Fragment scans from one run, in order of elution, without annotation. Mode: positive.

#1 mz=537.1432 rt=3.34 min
strong (>30%): 205.016 223.027 241.038 371.081
medium (5-30%): 136.078 206.019 224.033 242.044 259.043 373.082

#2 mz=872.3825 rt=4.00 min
strong (>30%): 484.573 652.904 843.608 868.125 869.514 869.649 872.388
medium (5-30%): 386.215 428.105 674.814

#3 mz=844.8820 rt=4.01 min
strong (>30%): 843.121 843.378
medium (5-30%): 120.086 383.228 444.539 805.994 838.339 842.332 843.184 844.886

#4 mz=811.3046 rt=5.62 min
strong (>30%): 425.138 426.144
medium (5-30%): 86.097 135.006 178.097 184.071 409.170 451.194 591.942 730.580

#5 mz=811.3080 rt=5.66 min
strong (>30%): 425.137 426.142
medium (5-30%): 426.207 427.139
weak (<5%): 184.077 302.792 310.905 312.246 425.209 751.162

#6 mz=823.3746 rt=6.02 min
strong (>30%): 437.195
medium (5-30%): 68.072 120.090 382.894 405.150 438.199 458.223 543.977 574.349 593.065

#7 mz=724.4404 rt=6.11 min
strong (>30%): 437.194 438.199
medium (5-30%): 162.047 213.092 233.147 313.174 409.141 420.282 437.267 532.742

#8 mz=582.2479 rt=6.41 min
strong (>30%): 437.193
medium (5-30%): 154.975 231.992 242.952 258.125 346.929 402.011 438.204 441.059 487.983

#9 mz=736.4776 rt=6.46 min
strong (>30%): 437.194 438.196
medium (5-30%): 184.074 322.277 382.925 403.224 437.255 479.267 496.345 734.557

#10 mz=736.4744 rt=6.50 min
strong (>30%): 437.192
medium (5-30%): 184.076 269.163 304.198 315.941 322.274 322.331 437.254 438.195 439.199

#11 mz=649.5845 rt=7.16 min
strong (>30%): 336.288 337.286
medium (5-30%): 135.002 218.878 239.106 263.996 306.292 313.208 340.204 466.248

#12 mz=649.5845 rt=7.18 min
strong (>30%): 336.288 337.290
medium (5-30%): 104.105 133.083 141.126 156.078 184.072 286.995 385.025 397.025

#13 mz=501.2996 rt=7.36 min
strong (>30%): 461.264
medium (5-30%): 120.965 341.306 443.253 462.264
weak (<5%): 164.009 176.995 315.973 381.298 499.381

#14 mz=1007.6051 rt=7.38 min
strong (>30%): 524.371
medium (5-30%): 465.240 525.374 526.286 526.377 546.346
weak (<5%): 184.076 504.307 527.293 527.381

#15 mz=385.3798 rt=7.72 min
strong (>30%): 184.071 324.328
medium (5-30%): 85.104 112.109 124.157 252.159 325.332 342.269 376.754 383.335

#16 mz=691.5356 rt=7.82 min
strong (>30%): 184.075 550.517 551.518
medium (5-30%): 185.088 185.191 267.278 307.344 339.289 427.698 552.547

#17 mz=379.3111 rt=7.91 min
strong (>30%): 379.311
medium (5-30%): 112.096 124.998 149.134 166.070 182.083 183.084 196.102 283.785 344.230

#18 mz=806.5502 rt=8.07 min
strong (>30%): 184.074
medium (5-30%): 91.991 146.984 221.137 524.314 551.521 623.488 625.512 725.549 790.554

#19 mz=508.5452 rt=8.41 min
strong (>30%): 451.333 508.545
medium (5-30%): 101.069 119.084 175.057 350.169 363.283 397.370 397.806 411.376

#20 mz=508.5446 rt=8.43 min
strong (>30%): 508.545
medium (5-30%): 93.074 105.073 129.107 139.023 201.070 256.262 313.199 381.161 420.306

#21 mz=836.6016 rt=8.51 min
strong (>30%): 184.073
medium (5-30%): 185.076 186.079 577.522 578.519 579.522 653.469 718.502 818.576 836.605

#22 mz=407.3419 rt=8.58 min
strong (>30%): 407.341
medium (5-30%): 182.083 184.073 264.265
weak (<5%): 96.080 119.027 183.090 185.066 195.127 283.265

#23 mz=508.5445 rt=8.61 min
strong (>30%): 508.545
medium (5-30%): 116.107 140.063 240.097 252.866 269.310 283.216 284.302 370.352 399.301

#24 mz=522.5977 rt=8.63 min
strong (>30%): 522.601
medium (5-30%): 110.104 140.141 155.004 158.021 162.057 184.070 383.359 383.392 460.374

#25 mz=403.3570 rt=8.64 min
strong (>30%): 95.086 130.075 147.117 182.084 184.077 251.131 284.321 301.255 303.232 385.348

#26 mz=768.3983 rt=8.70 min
strong (>30%): 132.104 184.074
medium (5-30%): 164.008 185.073 230.115 574.559 582.236 627.534 637.300 638.309

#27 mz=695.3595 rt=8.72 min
strong (>30%): 552.537 553.539
medium (5-30%): 525.173 550.523 551.522 552.622 553.611 581.243 637.308 659.289

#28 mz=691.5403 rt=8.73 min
strong (>30%): 184.074 550.518 551.522 552.533
medium (5-30%): 86.100 185.076 322.316 326.308 553.539 581.274

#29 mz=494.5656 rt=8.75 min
strong (>30%): 494.566
medium (5-30%): 142.130 149.096 184.076 252.052 271.330 275.775 314.276 401.331 441.219

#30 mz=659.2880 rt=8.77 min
strong (>30%): 659.286
medium (5-30%): 123.045 156.133 213.086 338.019 432.307 495.283 583.242 600.441 656.587

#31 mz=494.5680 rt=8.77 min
strong (>30%): 494.567
medium (5-30%): 121.105 153.078 184.076 251.071 322.344 335.262 347.255 349.095 459.241

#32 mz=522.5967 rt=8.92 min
strong (>30%): 522.596
medium (5-30%): 95.085 105.071 184.073 241.142 320.188 322.301 360.348 403.335 520.261

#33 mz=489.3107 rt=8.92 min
strong (>30%): 489.313
medium (5-30%): 115.970 139.025 153.092 155.009 205.129 303.279 362.260 400.335 487.302

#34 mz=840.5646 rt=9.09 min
strong (>30%): 184.073
medium (5-30%): 185.084 577.515 656.499 779.484 780.482 781.496 782.577 783.564 838.559

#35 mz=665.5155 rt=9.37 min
strong (>30%): 523.471 524.501 525.501
medium (5-30%): 151.152 253.271 264.268 439.196 522.489 526.503 552.338

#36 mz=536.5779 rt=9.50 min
strong (>30%): 536.576
medium (5-30%): 101.069 151.016 265.268 282.268 284.299 285.297 299.302 350.262 515.224

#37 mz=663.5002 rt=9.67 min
strong (>30%): 264.267 522.489 523.481 524.502 661.462
medium (5-30%): 268.254 271.283 495.256 525.497 646.473

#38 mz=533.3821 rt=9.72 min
strong (>30%): 533.379
medium (5-30%): 121.064 135.116 191.075 284.295 361.278 495.292 530.528 531.334 531.375

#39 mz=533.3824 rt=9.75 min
strong (>30%): 284.298 495.300 533.380
medium (5-30%): 109.109 177.125 224.235 282.280 386.321 496.305 531.409

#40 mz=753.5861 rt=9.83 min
strong (>30%): 184.074 697.476 725.556 753.590
medium (5-30%): 101.075 146.983 611.551 694.528 695.513 726.565

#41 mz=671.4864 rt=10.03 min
strong (>30%): 264.267 669.469 671.485
medium (5-30%): 133.097 167.153 186.957 240.193 265.271 333.203 392.246

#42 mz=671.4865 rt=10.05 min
strong (>30%): 671.481
medium (5-30%): 105.067 159.055 264.269 292.296 333.202 335.220 391.249 399.246 669.462

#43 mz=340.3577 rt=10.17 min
strong (>30%): 88.075 340.358
medium (5-30%): 86.108 157.105 191.166 204.114 224.079 296.146 296.290 298.301

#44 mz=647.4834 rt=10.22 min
strong (>30%): 184.072 645.476 647.487
medium (5-30%): 264.276 265.274 293.211 335.219 508.431 644.456 644.576

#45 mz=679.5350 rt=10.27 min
strong (>30%): 536.504 537.505 538.516
medium (5-30%): 122.072 227.183 291.155 539.526 540.543 663.453 676.507

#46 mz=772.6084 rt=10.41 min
strong (>30%): 184.073
medium (5-30%): 89.976 97.070 125.002 185.076 577.535 585.483 629.559 709.507 772.608

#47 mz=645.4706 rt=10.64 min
strong (>30%): 645.469
medium (5-30%): 121.106 177.115 314.277 333.198 388.297 389.232 477.172 508.415 631.459

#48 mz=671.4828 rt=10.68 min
strong (>30%): 671.485
medium (5-30%): 282.273 333.201 334.198 339.291 533.417 603.425 641.449 669.463 669.544

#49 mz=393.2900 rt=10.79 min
strong (>30%): 211.090 393.291
medium (5-30%): 132.989 168.043 169.104 170.096 183.050 190.965 196.104 206.079

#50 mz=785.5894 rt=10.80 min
strong (>30%): 184.074
medium (5-30%): 146.983 185.079 600.507 617.516 723.502 782.566 783.573 783.735 785.580

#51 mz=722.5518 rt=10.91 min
strong (>30%): 184.074 722.550
medium (5-30%): 429.322 455.269 542.490 543.494 579.519 625.513 666.480 667.484

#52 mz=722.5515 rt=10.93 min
strong (>30%): 184.073 542.492 666.482 722.554
medium (5-30%): 86.096 290.986 543.503 578.516 605.546 719.531

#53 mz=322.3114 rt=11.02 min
strong (>30%): 322.310
medium (5-30%): 98.062 118.971 124.072 134.071 149.095 212.109 224.121 280.149 314.293

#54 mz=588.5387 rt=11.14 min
strong (>30%): 158.962 588.541
medium (5-30%): 147.017 178.121 206.890 281.299 369.252 463.853 504.443 586.463

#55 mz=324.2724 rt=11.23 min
strong (>30%): 324.274
medium (5-30%): 107.063 110.097 112.023 126.039 183.106 235.277 238.882 239.162 279.090

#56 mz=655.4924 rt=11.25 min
strong (>30%): 655.489
medium (5-30%): 98.983 106.051 282.275 317.209 319.234 373.242 588.525 652.560 653.595

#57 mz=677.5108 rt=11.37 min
strong (>30%): 677.510
medium (5-30%): 139.988 195.136 233.229 378.245 536.510 538.514 674.507 674.661 675.523

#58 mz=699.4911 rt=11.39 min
strong (>30%): 184.074 669.483 699.489
medium (5-30%): 133.090 280.263 427.263 457.269 554.451 637.486 670.481

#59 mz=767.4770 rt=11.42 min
strong (>30%): 699.488
medium (5-30%): 164.010 184.077 341.309 451.351 496.380 578.518 603.532 641.510 724.491

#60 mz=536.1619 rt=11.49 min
strong (>30%): 149.043 262.251 281.054 281.292 282.050 282.279 299.059 299.307 300.059 504.104

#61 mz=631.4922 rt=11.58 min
strong (>30%): 629.483 631.498
medium (5-30%): 112.101 162.048 163.001 173.130 282.281 320.208 585.537 628.590

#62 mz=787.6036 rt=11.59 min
strong (>30%): 184.075 785.589 787.613
medium (5-30%): 95.087 146.984 183.775 185.084 591.501 649.529 783.594

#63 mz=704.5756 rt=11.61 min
strong (>30%): 184.074
medium (5-30%): 234.198 313.272 577.506 633.506 634.514 701.500 701.542 702.537 702.592

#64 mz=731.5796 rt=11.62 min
strong (>30%): 184.073
medium (5-30%): 99.082 279.275 295.329 346.019 563.350 662.529 684.500 723.324 729.570

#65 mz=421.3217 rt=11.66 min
strong (>30%): 421.323
medium (5-30%): 153.100 169.112 203.054 211.084 212.090 235.128 364.163 403.315 419.274

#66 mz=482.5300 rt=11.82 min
strong (>30%): 480.550 482.532
medium (5-30%): 95.085 226.215 226.254 286.310 331.317 450.503 464.523 465.515

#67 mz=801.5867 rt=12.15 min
strong (>30%): 797.627 801.590
medium (5-30%): 97.066 107.969 195.098 266.271 419.310 493.387 620.586 799.607

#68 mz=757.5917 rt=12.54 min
strong (>30%): 184.075 757.591
medium (5-30%): 122.948 124.086 146.983 181.085 228.139 350.299 471.280 697.481

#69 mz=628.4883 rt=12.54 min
strong (>30%): 560.499 561.505
medium (5-30%): 95.089 124.081 147.022 313.274 314.114 449.861 562.518 626.570

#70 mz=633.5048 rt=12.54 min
strong (>30%): 633.504
medium (5-30%): 122.103 190.024 282.271 302.014 333.198 563.522 585.544 631.503 631.577

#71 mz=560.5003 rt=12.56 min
strong (>30%): 560.501
weak (<5%): 135.083 149.063 150.016 255.840 293.184 377.772 392.939 482.339 517.431

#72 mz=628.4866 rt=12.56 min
strong (>30%): 560.501 561.501
medium (5-30%): 83.084 141.095 147.014 276.835 396.375 451.375 557.105 562.505

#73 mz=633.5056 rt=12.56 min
strong (>30%): 562.504 633.505
medium (5-30%): 132.986 135.014 147.017 360.895 549.833 564.293 631.479 631.552

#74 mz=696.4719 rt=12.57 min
strong (>30%): 560.500
medium (5-30%): 308.261 311.297 326.269 347.187 413.304 494.596 561.502 562.502 632.478

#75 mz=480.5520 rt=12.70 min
strong (>30%): 480.554
medium (5-30%): 85.102 228.267 254.282 256.303 270.319 282.314 464.520 470.453
weak (<5%): 255.291

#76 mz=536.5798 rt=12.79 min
strong (>30%): 264.270 536.577
medium (5-30%): 147.015 252.269 256.265 265.271 266.272 282.278 282.311 284.299

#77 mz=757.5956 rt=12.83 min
strong (>30%): 184.074
medium (5-30%): 145.038 187.134 189.107 227.127 274.981 697.485 755.594 755.676 757.605

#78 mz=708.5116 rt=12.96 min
strong (>30%): 495.267 551.327 552.332 607.391 608.392 663.455
medium (5-30%): 496.269 609.397 664.457 666.488

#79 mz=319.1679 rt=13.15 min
strong (>30%): 213.114 319.166
medium (5-30%): 124.088 214.117 236.104 237.111 238.108 255.122 278.134 279.140

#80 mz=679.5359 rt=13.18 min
strong (>30%): 536.502 537.506 538.518 539.518
medium (5-30%): 95.087 252.263 322.311 326.313 495.259 540.521

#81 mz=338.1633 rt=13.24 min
strong (>30%): 107.059 254.140 296.151
medium (5-30%): 212.115 213.112 214.095 278.135 279.133 297.154 336.195

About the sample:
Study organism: Homo sapiens
MS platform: maXis
Preparation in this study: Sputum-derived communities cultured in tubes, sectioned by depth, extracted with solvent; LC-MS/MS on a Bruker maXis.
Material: sputum culture section
Treatment: tobramycin
Project: 3D WinCF Tubes
